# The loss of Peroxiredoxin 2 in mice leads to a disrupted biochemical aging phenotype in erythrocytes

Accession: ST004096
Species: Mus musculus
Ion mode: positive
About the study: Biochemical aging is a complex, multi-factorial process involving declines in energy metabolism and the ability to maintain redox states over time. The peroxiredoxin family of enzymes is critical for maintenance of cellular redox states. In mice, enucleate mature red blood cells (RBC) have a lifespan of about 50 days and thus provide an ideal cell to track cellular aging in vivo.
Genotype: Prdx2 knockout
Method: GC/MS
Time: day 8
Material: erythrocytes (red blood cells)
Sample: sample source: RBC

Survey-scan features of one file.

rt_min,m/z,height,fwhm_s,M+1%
16.00,251.1,1.1e5,1,-
16.00,414.9,7.0e4,1,-
16.00,87.1,6.2e4,3,-
16.00,342.1,1.9e5,14,-
16.00,339.7,7.2e4,3,-
16.00,77.8,6.5e4,2,-
16.00,203.1,6.2e4,6,-
16.00,206.2,2.3e5,6,-
16.00,96.9,9.2e4,2,8
16.01,269.0,6.4e4,2,-
16.01,132.6,1.0e5,3,-
16.01,117.1,7.9e4,1,-
16.01,222.3,7.6e4,1,-
16.02,357.3,8.9e4,4,-
16.02,132.1,8.2e4,2,-
16.02,343.1,1.3e5,4,-
16.02,264.9,1.1e5,4,-
16.03,134.2,7.2e4,4,-
16.03,266.3,7.8e4,5,-
16.03,313.1,6.0e4,1,-
16.04,135.1,9.7e4,4,-
16.04,190.4,8.0e4,1,-
16.04,205.2,1.5e5,14,-
16.04,145.6,9.4e4,1,-
16.05,149.1,1.0e5,4,-
16.05,119.1,7.8e4,2,-
16.05,355.1,1.8e5,4,-
16.05,280.3,1.1e5,1,-
16.05,205.5,2.0e5,2,-
16.06,284.2,6.0e4,1,-
16.06,357.2,5.8e4,2,-
16.06,295.1,7.9e4,1,-
16.07,72.2,1.3e5,5,-
16.07,131.1,8.5e4,1,-
16.07,219.1,6.5e4,1,-
16.07,503.3,6.3e4,1,29
16.08,340.6,1.7e5,2,-
16.08,132.5,1.2e5,1,-
16.08,401.1,7.2e4,2,-
16.08,163.0,6.4e4,3,-
16.08,71.0,6.2e4,2,-
16.08,325.1,1.7e5,3,-
16.08,146.6,1.6e5,3,-
16.08,177.1,1.1e5,4,-
16.08,340.2,6.2e4,3,-
16.08,146.0,1.0e5,2,-
16.09,206.1,2.5e5,2,-
16.09,265.2,1.2e5,8,-
16.09,179.1,6.6e4,2,-
16.10,249.4,5.9e4,2,-
16.10,135.1,8.0e4,2,-
16.10,280.1,7.4e4,1,-
16.10,430.1,6.7e4,2,-
16.10,279.2,6.6e4,1,-
16.11,428.6,6.7e4,3,-
16.11,340.5,1.3e5,2,-
16.11,134.1,6.2e4,6,-
16.12,190.3,7.1e4,4,-
16.12,77.1,6.0e4,3,-
16.12,293.2,5.7e4,2,-
16.13,356.2,8.8e4,2,-
16.13,205.9,1.7e5,1,-
16.13,253.1,7.8e4,3,-
16.14,149.1,1.0e5,3,-
16.14,115.1,6.0e4,1,-
16.14,430.3,1.1e5,6,-
16.14,344.2,5.9e4,4,-
16.15,280.4,1.2e5,2,-
16.15,210.1,6.4e4,2,-
16.15,176.5,8.2e4,2,-
16.15,145.2,5.9e4,6,-
16.16,251.1,7.5e4,3,-
16.16,339.3,8.6e4,1,-
16.17,415.1,9.5e4,8,-
16.17,359.1,7.5e4,1,-
16.18,95.6,1.1e5,3,-
16.18,264.8,8.6e4,3,-
16.18,190.3,6.4e4,2,-
16.18,72.2,1.5e5,1,-
16.18,59.1,1.0e5,3,-
16.18,327.4,8.4e4,1,-
16.18,202.0,5.7e4,2,-
16.19,280.3,1.5e5,3,-
16.19,146.1,1.2e5,1,-
16.19,96.6,1.1e5,2,-
16.19,268.0,7.6e4,5,-
16.19,222.2,7.2e4,3,-
16.20,417.3,6.0e4,1,-
16.20,103.1,6.3e4,3,-
16.20,279.3,7.6e4,1,-
16.20,357.2,5.8e4,3,-
16.21,356.2,9.0e4,1,-
16.21,194.8,6.5e4,1,-
16.22,266.6,1.3e5,2,-
16.22,250.5,6.4e4,3,-
16.22,77.1,6.0e4,2,-
16.22,203.1,5.7e4,3,-
16.23,163.1,7.1e4,1,20
16.23,329.2,6.3e4,2,-
16.23,269.1,6.0e4,1,-
